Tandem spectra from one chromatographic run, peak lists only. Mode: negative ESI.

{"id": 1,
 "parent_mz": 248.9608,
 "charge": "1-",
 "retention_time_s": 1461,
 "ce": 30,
 "ions": [[112.987,100],[103.921,5],[160.991,3],[228.990,2]]}

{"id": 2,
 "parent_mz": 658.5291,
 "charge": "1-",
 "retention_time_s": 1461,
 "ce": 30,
 "ions": [[61.988,100],[51.969,31],[275.312,31],[392.105,29],[434.031,27],[306.906,27],[145.164,26],[263.978,25],[253.869,24]]}

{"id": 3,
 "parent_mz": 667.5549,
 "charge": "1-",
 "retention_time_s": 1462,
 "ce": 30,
 "ions": [[410.862,100],[78.110,97],[127.944,96],[457.230,89],[430.258,88],[268.317,86],[308.782,80],[97.060,77]]}

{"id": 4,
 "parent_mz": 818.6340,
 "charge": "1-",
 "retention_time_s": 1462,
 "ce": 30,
 "ions": [[255.233,100],[281.248,91],[777.284,64],[447.412,63],[307.117,63],[429.244,61],[339.329,58],[411.704,58],[92.969,57],[178.084,53],[87.901,51],[177.225,50],[97.879,45]]}

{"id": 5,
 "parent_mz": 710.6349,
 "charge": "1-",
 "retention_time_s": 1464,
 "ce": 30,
 "ions": [[634.617,100],[408.386,81],[561.333,77],[279.232,74],[57.904,71],[252.834,67],[290.312,67],[434.436,64],[76.074,60]]}

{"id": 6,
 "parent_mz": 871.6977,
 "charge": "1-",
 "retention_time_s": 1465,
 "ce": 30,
 "ions": [[168.044,100],[811.674,93],[78.959,33],[812.677,10],[281.248,8],[253.217,6],[122.986,3],[366.347,3],[152.997,1],[87.009,1],[365.343,1],[61.988,1],[337.311,1],[449.317,1]]}

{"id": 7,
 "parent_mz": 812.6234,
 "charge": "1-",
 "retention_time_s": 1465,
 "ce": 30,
 "ions": [[281.249,100],[267.233,59],[253.217,29],[351.328,27],[365.343,12],[78.959,10],[140.013,10],[196.039,8],[295.264,5],[379.359,4],[168.044,3],[282.253,3],[309.279,3],[777.676,2],[345.145,2],[448.830,2],[804.775,2],[416.245,2],[625.094,2],[490.755,2],[345.766,2],[312.981,2]]}

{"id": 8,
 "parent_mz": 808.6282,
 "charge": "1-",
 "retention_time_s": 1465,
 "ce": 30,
 "ions": [[331.265,100],[494.361,15],[245.102,4],[624.820,4],[261.323,4],[545.721,4],[565.773,4],[359.297,4],[467.227,4],[588.991,4],[189.096,3],[78.871,3],[122.908,3]]}

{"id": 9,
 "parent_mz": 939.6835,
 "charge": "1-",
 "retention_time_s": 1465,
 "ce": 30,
 "ions": [[112.987,100],[811.673,6],[333.167,3],[857.908,3],[862.977,3],[731.698,3],[179.196,3],[476.362,3],[430.372,2],[182.145,2],[332.314,2],[220.867,2],[165.049,2]]}

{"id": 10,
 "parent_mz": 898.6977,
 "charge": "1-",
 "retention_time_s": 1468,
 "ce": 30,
 "ions": [[281.249,100],[279.233,24],[304.237,19],[303.233,15],[253.217,14],[307.265,8],[305.240,5],[363.327,5],[567.652,5],[877.793,5],[282.253,4],[790.998,4],[640.868,4],[375.078,4],[443.405,4],[610.644,4],[203.172,4],[858.792,4],[281.157,4],[321.908,4],[71.085,4],[122.158,3]]}

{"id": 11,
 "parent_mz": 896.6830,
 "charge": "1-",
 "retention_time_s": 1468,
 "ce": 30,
 "ions": [[303.233,100],[550.422,12],[112.987,11],[304.237,8],[259.244,7],[532.412,6],[393.373,1],[227.812,1],[644.621,1],[78.959,1],[764.526,1],[763.201,1],[711.545,1],[123.154,1],[104.097,1],[211.985,1],[145.941,1],[113.841,1]]}

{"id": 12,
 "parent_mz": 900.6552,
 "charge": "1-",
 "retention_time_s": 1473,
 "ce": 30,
 "ions": [[393.374,100],[327.233,39],[283.243,28],[140.013,16],[279.233,13],[89.025,11],[448.415,10],[280.237,10],[196.039,6],[394.378,5],[119.036,5],[101.025,5],[78.959,5],[71.014,4],[113.025,3],[227.949,3],[590.420,3],[463.728,3],[177.166,3],[396.285,3],[581.030,3],[320.751,2]]}

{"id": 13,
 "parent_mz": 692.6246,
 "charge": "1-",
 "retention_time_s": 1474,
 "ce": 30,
 "ions": [[390.374,100],[61.988,33],[347.335,30],[550.415,29],[621.007,29],[472.705,28],[163.082,28],[607.049,28],[228.210,28],[413.043,27],[364.360,25]]}

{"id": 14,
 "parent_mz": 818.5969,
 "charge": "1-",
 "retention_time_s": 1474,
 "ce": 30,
 "ions": [[255.233,100],[339.327,56],[152.997,27],[78.959,18],[475.321,5],[462.818,4],[391.222,4],[515.553,4],[249.313,4],[293.943,4],[239.285,4],[574.606,3],[76.104,3],[105.085,3],[121.124,3],[148.116,3],[342.953,3]]}

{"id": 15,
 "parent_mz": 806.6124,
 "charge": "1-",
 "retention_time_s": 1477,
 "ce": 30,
 "ions": [[303.233,100],[520.378,11],[259.243,10],[140.013,5],[502.366,4],[70.888,2],[314.828,2],[459.561,2],[512.178,2],[526.480,2],[176.062,2],[107.891,2],[256.805,2],[389.082,2],[58.064,2],[485.762,2]]}

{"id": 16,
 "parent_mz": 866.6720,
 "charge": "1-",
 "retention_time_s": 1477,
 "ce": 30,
 "ions": [[303.233,100],[69.060,29],[304.237,6],[259.243,5],[650.156,4],[270.013,4],[97.067,3],[108.895,3],[334.923,3],[525.488,3],[152.997,3],[748.138,3],[598.688,3],[144.933,3],[525.289,3],[143.847,3],[101.990,3]]}

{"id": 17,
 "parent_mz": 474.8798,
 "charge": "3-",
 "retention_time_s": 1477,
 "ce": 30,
 "ions": [[112.987,100],[818.656,30],[283.887,25],[1281.163,24],[204.210,24],[164.473,24],[291.217,22],[154.294,21],[317.863,20],[139.908,20],[133.524,18]]}

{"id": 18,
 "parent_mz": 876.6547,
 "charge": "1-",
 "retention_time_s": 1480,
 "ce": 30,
 "ions": [[331.264,100],[365.343,55],[817.683,6],[644.562,6],[196.039,5],[585.091,5],[283.905,5],[443.137,5],[394.169,4],[728.096,4]]}

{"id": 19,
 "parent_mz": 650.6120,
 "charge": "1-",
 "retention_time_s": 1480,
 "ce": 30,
 "ions": [[71.088,100],[71.086,91],[310.320,79],[598.498,77],[64.946,73],[315.698,72],[274.881,68],[108.943,66],[433.415,65],[130.150,64],[107.038,64],[63.924,63],[248.233,62]]}

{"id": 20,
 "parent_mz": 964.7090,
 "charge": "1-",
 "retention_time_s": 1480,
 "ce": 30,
 "ions": [[303.233,100],[393.374,67],[259.243,7],[304.237,5],[224.070,5],[618.453,5],[168.044,4],[112.987,2],[78.959,2],[394.377,2],[710.903,1],[847.141,1],[532.297,1],[528.391,1],[137.827,1],[141.960,1],[393.348,1],[301.186,1],[73.918,1],[327.258,1],[398.702,1],[672.285,1]]}

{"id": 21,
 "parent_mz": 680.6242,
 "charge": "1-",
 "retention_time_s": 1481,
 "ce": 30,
 "ions": [[634.614,100],[507.997,92],[97.067,92],[501.361,90],[250.892,81],[97.931,80],[234.235,79],[170.188,76]]}

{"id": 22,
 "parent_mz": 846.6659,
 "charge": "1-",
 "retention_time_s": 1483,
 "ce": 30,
 "ions": [[281.249,100],[337.311,40],[253.217,18],[309.281,12],[255.233,10],[522.393,5],[282.252,5],[168.044,5],[78.959,4],[786.655,4],[466.330,4],[504.382,1],[338.315,1],[550.424,1]]}

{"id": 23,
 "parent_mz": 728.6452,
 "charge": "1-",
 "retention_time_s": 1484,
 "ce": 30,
 "ions": [[422.399,100],[367.359,70],[410.401,23],[71.014,22],[366.374,22],[408.385,22],[101.025,21],[682.637,19],[227.920,14],[241.925,13],[618.578,13],[192.926,13],[616.255,13],[129.950,13],[265.112,12],[251.289,12],[52.043,12],[292.753,12],[58.971,12],[100.984,11],[190.871,10]]}

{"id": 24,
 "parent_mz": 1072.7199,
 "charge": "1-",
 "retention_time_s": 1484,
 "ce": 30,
 "ions": [[112.987,100],[634.616,8],[113.025,7],[101.025,7],[89.025,4],[179.057,3],[243.049,2],[800.634,2],[524.521,2],[264.008,2],[649.100,2],[609.507,2],[342.950,2],[533.172,2],[130.863,2]]}

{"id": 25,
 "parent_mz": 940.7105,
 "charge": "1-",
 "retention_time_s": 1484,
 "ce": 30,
 "ions": [[281.249,100],[391.358,58],[112.987,13],[253.217,3],[168.044,3],[224.070,3],[282.253,2],[735.506,2],[392.363,2],[336.359,2],[648.434,2],[436.328,2],[336.380,2],[461.875,2],[626.901,2],[618.715,2],[156.992,2],[527.426,2],[541.789,2],[147.832,2],[127.045,2]]}

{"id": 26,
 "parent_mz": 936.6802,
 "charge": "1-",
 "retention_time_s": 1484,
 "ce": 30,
 "ions": [[112.987,100],[652.515,3],[602.316,3],[98.093,3],[68.996,3],[217.016,3],[226.973,3],[171.157,3],[276.791,2],[134.863,2],[187.171,2],[216.099,2]]}

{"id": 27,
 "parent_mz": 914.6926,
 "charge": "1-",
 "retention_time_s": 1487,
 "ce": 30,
 "ions": [[281.249,100],[365.343,56],[112.987,33],[255.233,26],[253.217,19],[391.358,11],[168.044,8],[309.280,6],[393.374,5],[282.252,5],[224.070,4],[337.311,2],[84.998,1],[735.848,1],[781.731,1],[800.300,1],[354.105,1],[70.077,1]]}

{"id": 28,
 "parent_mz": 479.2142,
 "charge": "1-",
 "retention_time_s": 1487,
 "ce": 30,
 "ions": [[227.939,100],[57.034,96],[365.051,88],[301.016,84],[74.950,81],[353.048,80],[328.856,77],[264.200,67]]}

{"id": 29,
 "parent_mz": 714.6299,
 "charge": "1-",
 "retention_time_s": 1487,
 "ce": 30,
 "ions": [[668.624,100],[369.337,73],[227.951,64],[502.401,61],[394.401,58],[257.169,57],[322.971,56],[56.021,56],[508.488,54],[412.282,54],[598.256,53],[268.922,52],[267.333,51],[323.116,50],[54.973,50],[113.118,47],[91.059,47],[62.028,45],[170.058,44],[130.082,43]]}

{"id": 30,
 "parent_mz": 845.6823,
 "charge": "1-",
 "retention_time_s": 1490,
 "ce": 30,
 "ions": [[168.044,100],[785.659,92],[78.959,29],[786.662,11],[281.249,7],[337.311,3],[122.986,3],[253.217,1]]}

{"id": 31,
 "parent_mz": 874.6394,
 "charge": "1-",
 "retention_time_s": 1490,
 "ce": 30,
 "ions": [[367.359,100],[327.233,38],[283.243,29],[140.013,12],[196.039,9],[229.196,4],[78.959,3],[368.362,3],[71.014,3],[814.688,3],[819.296,3],[564.403,2],[420.722,2],[154.877,2],[396.433,2],[101.025,2],[259.751,2],[649.256,2],[236.062,2],[439.916,2],[537.373,2],[143.041,2]]}

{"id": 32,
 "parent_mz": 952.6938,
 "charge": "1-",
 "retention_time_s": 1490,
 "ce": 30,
 "ions": [[259.022,100],[241.012,98],[952.693,40],[78.959,26],[260.025,2],[516.605,2],[772.622,2],[96.971,1],[790.633,1],[762.077,1],[134.846,1],[926.439,1],[870.053,1],[406.854,1],[605.371,1],[176.200,1],[570.570,1],[204.783,1]]}

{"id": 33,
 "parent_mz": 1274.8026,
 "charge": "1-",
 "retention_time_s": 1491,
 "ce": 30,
 "ions": [[112.987,100],[101.025,44],[243.048,41],[674.649,37],[143.036,34],[221.067,34],[179.057,30],[161.046,29],[113.026,24],[89.025,20],[405.102,15],[119.036,14],[836.705,13],[1182.785,6],[858.684,5],[425.181,4],[899.301,4],[783.085,4],[263.076,4],[840.669,4],[552.935,4],[998.765,4]]}

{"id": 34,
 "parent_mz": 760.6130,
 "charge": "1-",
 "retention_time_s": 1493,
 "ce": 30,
 "ions": [[112.987,100],[68.996,39],[255.234,8],[338.315,1],[703.221,1],[339.319,1],[502.883,1],[157.883,1],[553.016,1],[337.312,1],[340.044,1],[241.219,1]]}

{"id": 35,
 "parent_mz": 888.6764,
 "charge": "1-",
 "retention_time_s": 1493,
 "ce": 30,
 "ions": [[227.202,100],[255.233,67],[112.987,39],[393.374,38],[365.343,27],[168.044,3],[851.752,3],[344.021,3],[105.985,2],[615.675,2],[782.470,2],[423.031,2],[136.865,2],[286.764,2],[71.075,2]]}

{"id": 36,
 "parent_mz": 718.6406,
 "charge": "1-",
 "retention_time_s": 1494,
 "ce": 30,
 "ions": [[672.629,100],[418.406,75],[584.553,62],[518.077,61],[185.238,61],[354.208,57],[546.393,56],[66.904,56],[100.867,54],[93.990,50],[69.944,48]]}

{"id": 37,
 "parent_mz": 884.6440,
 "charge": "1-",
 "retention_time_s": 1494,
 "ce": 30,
 "ions": [[379.358,100],[152.997,65],[281.248,54],[78.959,12],[565.832,10],[796.185,8],[434.117,8],[427.141,8],[594.720,8],[379.289,8],[218.222,7],[470.012,7],[93.050,7]]}

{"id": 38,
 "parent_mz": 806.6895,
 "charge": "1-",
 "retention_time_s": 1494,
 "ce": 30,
 "ions": [[115.922,100],[97.067,96],[159.067,52],[101.025,42],[57.034,27],[158.976,15],[140.981,12],[349.661,7],[548.062,7],[735.947,7],[159.009,7],[771.652,7],[335.722,7],[259.109,7],[85.931,6]]}

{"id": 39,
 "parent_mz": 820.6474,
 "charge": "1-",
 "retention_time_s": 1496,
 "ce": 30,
 "ions": [[255.233,100],[173.046,19],[522.393,6],[504.382,2],[311.296,2],[256.236,2],[155.036,2]]}

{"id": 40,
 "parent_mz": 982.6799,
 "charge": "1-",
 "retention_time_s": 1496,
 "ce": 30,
 "ions": [[112.987,100],[229.201,4],[878.006,4],[649.212,4],[678.357,4],[959.752,4],[265.044,4],[738.122,4],[544.383,4],[684.708,4],[480.134,4],[229.213,3],[445.946,3],[72.941,3],[556.941,3],[372.655,3],[216.785,3],[253.218,3],[273.269,3]]}

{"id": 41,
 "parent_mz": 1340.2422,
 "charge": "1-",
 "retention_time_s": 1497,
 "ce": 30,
 "ions": [[646.617,100],[390.375,41],[263.238,18],[616.605,16],[614.592,12],[347.333,11],[237.223,11],[647.619,10],[365.343,10],[406.370,10],[364.359,5],[933.404,3],[651.268,3],[233.879,3],[120.931,3],[502.920,3]]}

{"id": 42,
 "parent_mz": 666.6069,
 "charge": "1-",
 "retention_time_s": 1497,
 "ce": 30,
 "ions": [[364.360,100],[227.813,70],[343.804,65],[562.349,64],[603.531,64],[410.010,63],[447.089,63],[290.915,60],[239.149,57],[263.238,57],[275.231,56],[303.927,55],[156.836,55],[503.209,54],[251.982,53],[100.997,52],[200.823,48]]}

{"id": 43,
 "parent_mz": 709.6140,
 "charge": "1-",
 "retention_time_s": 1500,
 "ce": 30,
 "ions": [[61.988,100],[97.260,1]]}

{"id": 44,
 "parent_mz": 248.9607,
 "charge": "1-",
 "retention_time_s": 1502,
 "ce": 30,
 "ions": [[112.987,100],[103.921,7],[160.992,3],[123.948,3],[228.990,2]]}

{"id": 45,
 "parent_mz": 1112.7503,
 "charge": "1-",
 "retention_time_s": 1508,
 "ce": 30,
 "ions": [[112.987,100],[101.025,11],[89.025,11],[674.650,8],[243.048,7],[113.025,7],[179.057,5],[143.036,3],[119.036,2],[836.705,2],[840.674,2],[161.046,2],[802.414,2],[541.324,1],[249.226,1],[393.372,1],[552.800,1],[612.774,1],[221.068,1],[405.920,1],[1081.554,1],[126.922,1]]}

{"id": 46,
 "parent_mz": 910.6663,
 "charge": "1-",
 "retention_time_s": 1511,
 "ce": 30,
 "ions": [[112.987,100],[68.996,12],[281.249,3],[862.750,3],[365.343,3],[131.884,3],[324.754,2],[223.969,2],[103.094,2],[638.606,2],[465.663,2],[472.785,2],[249.816,2],[151.889,2],[233.087,2],[112.952,2]]}

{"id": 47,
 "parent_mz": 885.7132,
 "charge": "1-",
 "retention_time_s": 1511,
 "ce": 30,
 "ions": [[168.044,100],[825.690,87],[78.959,32],[826.692,14],[281.249,7],[87.009,3],[70.949,3],[122.986,2],[482.039,2],[253.217,2],[740.195,2],[190.245,2],[279.995,2],[94.981,2],[731.358,2],[398.036,2],[206.988,2],[90.018,2],[197.864,2],[86.985,2],[116.003,2],[81.886,2]]}

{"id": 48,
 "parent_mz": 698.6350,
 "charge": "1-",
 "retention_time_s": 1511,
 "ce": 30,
 "ions": [[408.385,100],[61.988,25],[366.375,17],[414.761,16],[528.484,14],[514.480,14],[506.117,14],[99.073,14],[160.951,13],[164.167,12]]}

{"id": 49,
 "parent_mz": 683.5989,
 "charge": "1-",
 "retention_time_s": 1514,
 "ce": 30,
 "ions": [[61.988,100]]}

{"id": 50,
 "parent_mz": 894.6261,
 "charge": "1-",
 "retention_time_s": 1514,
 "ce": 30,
 "ions": [[281.249,100],[365.343,39],[253.217,12],[282.252,5],[140.013,2],[393.373,2],[273.098,2],[562.387,2],[196.039,1],[619.671,1],[275.254,1],[78.959,1],[424.903,1],[88.888,1],[126.883,1],[344.152,1]]}

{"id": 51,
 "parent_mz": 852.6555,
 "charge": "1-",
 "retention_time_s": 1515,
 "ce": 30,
 "ions": [[281.249,100],[391.358,39],[282.253,4],[140.013,3],[231.088,3],[392.363,3],[539.127,2],[196.039,2],[154.028,2],[574.764,2],[253.218,2],[433.934,2],[722.188,2],[356.404,2],[359.181,2]]}

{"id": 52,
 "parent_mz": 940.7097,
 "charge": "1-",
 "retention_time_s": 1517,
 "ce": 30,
 "ions": [[279.233,100],[393.375,43],[281.249,32],[255.233,10],[391.359,8],[436.819,5],[789.945,5],[207.068,5],[211.254,4],[257.195,4]]}

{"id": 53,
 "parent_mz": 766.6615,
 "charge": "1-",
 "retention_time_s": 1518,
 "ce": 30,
 "ions": [[145.052,100],[87.009,84],[144.993,34],[127.041,26],[119.036,12],[83.051,4],[432.301,3],[151.095,3],[374.370,3],[57.034,3],[62.010,3],[348.860,3],[352.982,3],[69.000,3],[151.199,3],[176.923,3],[155.911,3]]}

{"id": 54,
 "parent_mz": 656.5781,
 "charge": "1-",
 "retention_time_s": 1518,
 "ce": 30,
 "ions": [[446.239,100],[305.126,87],[198.008,83],[261.197,82],[100.110,81],[57.007,76],[180.828,75],[75.002,72]]}

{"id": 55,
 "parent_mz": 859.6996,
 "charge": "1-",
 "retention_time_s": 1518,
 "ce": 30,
 "ions": [[799.675,100],[168.044,79],[78.959,36],[69.088,21],[255.233,17],[69.086,6],[152.996,5],[353.342,5],[61.988,4],[281.249,4],[223.080,3],[115.070,3],[258.003,3],[280.335,3],[738.428,3],[533.997,3],[306.044,3]]}

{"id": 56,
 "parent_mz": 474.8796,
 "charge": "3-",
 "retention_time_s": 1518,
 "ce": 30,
 "ions": [[827.946,100],[1294.868,96],[1158.885,96],[697.545,95],[147.434,92],[569.275,91],[1329.761,90],[114.646,89],[137.941,87],[1246.387,87],[111.094,85],[311.647,85],[418.773,84],[250.195,84],[118.927,83],[1414.709,81],[245.609,80],[331.002,80],[561.759,79],[269.249,79],[257.632,78],[403.146,77]]}

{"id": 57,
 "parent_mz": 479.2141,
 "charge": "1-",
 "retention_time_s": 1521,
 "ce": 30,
 "ions": [[69.044,100],[438.392,15],[272.253,14],[100.951,13],[106.037,12],[335.015,12],[315.359,12],[336.042,11],[354.852,11],[99.046,11],[272.309,11],[291.261,10],[421.061,10],[340.028,10],[56.931,10]]}

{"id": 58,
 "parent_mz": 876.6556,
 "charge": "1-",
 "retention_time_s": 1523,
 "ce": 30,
 "ions": [[329.249,100],[367.359,73],[140.013,12],[285.258,9],[196.038,7],[368.362,6],[330.252,5],[564.404,3],[78.959,2],[231.213,2],[826.687,1],[322.755,1],[448.951,1],[587.521,1],[385.769,1],[599.816,1],[324.301,1],[99.926,1],[324.281,1],[402.043,1],[174.956,1]]}

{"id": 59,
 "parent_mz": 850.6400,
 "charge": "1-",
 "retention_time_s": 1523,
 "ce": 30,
 "ions": [[303.233,100],[367.359,62],[259.243,11],[140.013,8],[304.236,7],[196.039,7],[564.405,3],[368.361,3],[78.959,3],[59.014,2],[205.196,2],[367.383,1]]}

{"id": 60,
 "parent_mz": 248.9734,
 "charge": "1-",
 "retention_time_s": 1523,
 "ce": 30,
 "ions": [[248.973,100],[112.987,25],[228.990,1],[103.921,1]]}

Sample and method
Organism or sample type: Homo sapiens
Instrument: Thermo Q Exactive Orbitrap
Material: pancreatic cancer cells
Strain: MiaPaCa-2
Extract: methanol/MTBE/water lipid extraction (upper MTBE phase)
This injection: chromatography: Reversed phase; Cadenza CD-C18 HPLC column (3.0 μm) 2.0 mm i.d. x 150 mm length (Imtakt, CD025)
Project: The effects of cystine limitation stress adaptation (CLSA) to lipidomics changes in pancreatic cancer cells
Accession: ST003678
